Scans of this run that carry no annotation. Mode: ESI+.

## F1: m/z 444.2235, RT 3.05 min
86.0957/2
107.0493/10
112.1124/4
149.0578/4
205.1342/19
206.1178/100
207.1228/10
220.1339/10
276.2073/11
277.1902/14
278.1936/3
294.2191/13
425.2412/12
442.2709/30

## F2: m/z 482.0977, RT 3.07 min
110.0707/7
116.0710/5
130.0418/100
136.0744/7
156.0794/5
248.0526/6
283.1230/5

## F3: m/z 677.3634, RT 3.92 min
430.2028/9
674.3553/7
674.8666/5
675.3629/6
677.3660/100

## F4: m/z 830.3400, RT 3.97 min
138.0934/3
180.1037/88
181.1060/8
303.1710/100
304.1773/17
391.0963/3
403.0933/10
404.1057/4
528.1791/12
529.1795/5
830.3433/4

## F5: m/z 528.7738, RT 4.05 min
161.1335/6
180.0992/5
457.7061/6
519.7729/12
520.2662/9
520.7648/7
528.7712/100

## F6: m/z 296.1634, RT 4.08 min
96.0821/27
110.0601/29
124.0757/100
125.0837/56
136.0756/30
164.0712/56
211.1232/67
212.1292/24
224.1339/11
225.1374/31
269.1300/15
270.1366/10
271.1416/9
282.1351/13
283.1438/22
285.1614/65
286.1672/18

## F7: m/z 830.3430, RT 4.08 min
124.0763/4
138.0922/2
180.1022/87
181.1070/9
303.1708/100
304.1750/21
305.1777/2
391.0977/5
403.0974/20
404.0991/4
528.1812/20
529.1783/11

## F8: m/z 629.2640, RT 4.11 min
343.1661/21
365.1478/9
381.1130/53
382.1190/12
383.1319/9
399.1227/38
400.1337/24
401.1332/10
505.1815/11
506.1964/70
507.2047/26
524.2117/11
525.2089/9
591.3181/11
613.2966/11
626.3506/17
626.8455/12
629.2664/100

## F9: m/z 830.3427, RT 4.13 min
124.0767/4
180.1025/100
181.1045/9
303.1713/88
304.1738/15
305.1742/2
391.0975/2
403.0962/17
404.0992/4
528.1816/9
529.1788/5

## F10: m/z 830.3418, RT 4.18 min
124.0763/6
180.1020/100
181.1057/11
301.1580/3
303.1711/80
304.1743/16
391.0962/7
403.0982/17
404.0960/4
528.1774/13
529.1791/5

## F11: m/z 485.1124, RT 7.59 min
225.0681/3
319.1096/13
375.1752/14
485.1107/100

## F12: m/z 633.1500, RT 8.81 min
73.0470/1
223.0622/2
224.0675/1
225.0494/1
227.0476/1
269.0002/1
282.0522/1
283.0517/1
285.0086/1
287.0071/1
300.0662/1
301.0609/2
355.0706/2
356.0757/1
357.0726/3
359.0319/1
373.0910/1
633.1504/100

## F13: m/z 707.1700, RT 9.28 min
184.8915/2
223.0576/1
343.7745/1
355.0741/1
356.0701/1
357.0713/1
358.0634/2
707.1675/100

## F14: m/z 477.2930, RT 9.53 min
91.0532/7
147.1182/8
153.0678/3
184.8903/9
253.0436/100
254.0465/9
309.1045/57
310.1072/10
363.1801/6
365.1691/34
366.1713/10
461.2630/7

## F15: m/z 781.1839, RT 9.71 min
216.9256/2
223.0625/1
228.0292/1
242.8489/1
283.0520/1
284.8129/1
301.0591/1
342.7740/3
355.0750/2
356.0695/1
357.0703/2
359.0268/1
372.1012/1
400.7310/1
431.0790/1
781.1860/100

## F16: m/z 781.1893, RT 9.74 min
80.9470/1
140.0654/1
284.8161/1
341.0173/1
342.7719/1
343.0219/2
355.0650/2
357.0758/2
371.0992/2
372.1059/1
430.0895/1
759.0146/1
781.1880/100

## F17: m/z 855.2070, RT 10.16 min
223.0670/2
225.0426/2
281.0502/2
299.0703/2
300.0631/2
301.0619/3
355.0716/9
356.0746/7
357.0681/7
359.0293/4
360.0254/3
371.0995/2
372.1032/4
373.1013/3
429.0868/2
430.0898/2
431.0867/2
855.2065/100

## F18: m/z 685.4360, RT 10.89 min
216.9228/1
685.4363/100

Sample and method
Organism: Homo sapiens
Mass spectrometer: maXis
Preparation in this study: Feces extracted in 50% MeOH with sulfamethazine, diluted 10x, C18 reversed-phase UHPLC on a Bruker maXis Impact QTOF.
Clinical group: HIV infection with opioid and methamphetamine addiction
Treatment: no buffer
Material: feces
Method: C18 RP-UHPLC, Bruker maXis Impact
Extract: 50% methanol
Study: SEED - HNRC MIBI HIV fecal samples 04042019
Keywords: CMI, SEED, HIV, fecal, Human
